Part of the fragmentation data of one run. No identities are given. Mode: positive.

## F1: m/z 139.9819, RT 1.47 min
139.982 69
121.028 1
117.966 5
116.966 100
115.970 4
98.955 4
97.065 3
95.085 4
95.049 2
93.070 2
83.049 2
81.070 1
80.945 8
74.096 6

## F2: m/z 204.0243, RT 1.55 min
176.971 4
163.074 3
162.998 12
162.007 4
146.961 3
140.982 6
139.982 100
138.986 2
128.950 3
125.096 3
116.966 8
105.070 3
84.960 4
80.945 3

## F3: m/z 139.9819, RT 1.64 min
139.982 69
121.028 1
117.966 5
116.966 100
115.970 3
98.955 4
97.065 3
95.085 3
95.049 1
93.070 2
83.049 2
80.945 8
74.096 6
67.054 1

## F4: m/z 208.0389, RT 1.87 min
185.987 40
184.991 7
184.969 13
167.977 29
162.007 14
157.992 17
144.961 5
143.996 86
125.986 18
124.073 17
120.980 18
107.010 8
102.970 32
84.959 100

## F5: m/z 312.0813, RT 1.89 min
288.928 8
266.911 50
248.900 59
245.098 8
244.914 9
244.094 100
238.916 19
220.904 21
210.920 7
200.103 23
192.910 27
91.054 7
90.977 22
84.959 8

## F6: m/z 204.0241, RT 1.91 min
176.972 2
163.075 2
163.038 2
162.998 12
162.008 3
161.096 3
146.961 2
140.982 5
139.982 100
138.985 3
128.951 3
116.966 8
84.960 4
80.945 3

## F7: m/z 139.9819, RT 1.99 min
139.982 70
121.028 1
117.966 5
116.966 100
115.970 4
98.955 5
97.065 3
95.085 3
95.049 2
93.070 2
83.049 2
81.070 1
80.945 8
74.096 7

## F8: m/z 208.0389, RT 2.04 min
185.987 35
184.991 6
184.969 14
167.977 27
162.007 8
157.992 16
144.961 5
143.996 54
125.986 15
124.073 16
120.981 13
107.010 9
102.970 27
84.959 100

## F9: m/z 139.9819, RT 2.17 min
139.982 68
117.966 5
116.966 100
115.970 3
98.955 4
97.065 4
95.085 4
95.049 2
93.070 2
83.049 2
81.070 2
80.945 8
74.096 9
67.054 1

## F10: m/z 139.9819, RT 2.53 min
139.982 72
117.966 6
116.966 100
115.970 4
98.955 5
97.065 5
95.085 4
95.049 2
93.070 2
83.049 2
80.945 10
79.054 2
74.096 11
56.965 3

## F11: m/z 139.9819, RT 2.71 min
139.982 80
117.966 5
116.966 100
115.970 4
98.955 4
97.065 5
95.085 4
95.049 2
93.070 3
83.049 2
80.945 10
74.096 12
67.054 2
56.965 3

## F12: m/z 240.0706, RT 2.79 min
217.055 3
199.115 20
199.044 3
198.112 100
181.085 7
180.101 3
160.992 7
153.091 11
142.982 11
142.049 4
139.075 3
139.038 4
125.059 4
125.023 3

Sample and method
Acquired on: Q Exactive
This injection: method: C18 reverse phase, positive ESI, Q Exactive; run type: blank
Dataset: Chemical and Genetic Fungal Diversity
Tags: LCMS, ALTERNARIA
Repository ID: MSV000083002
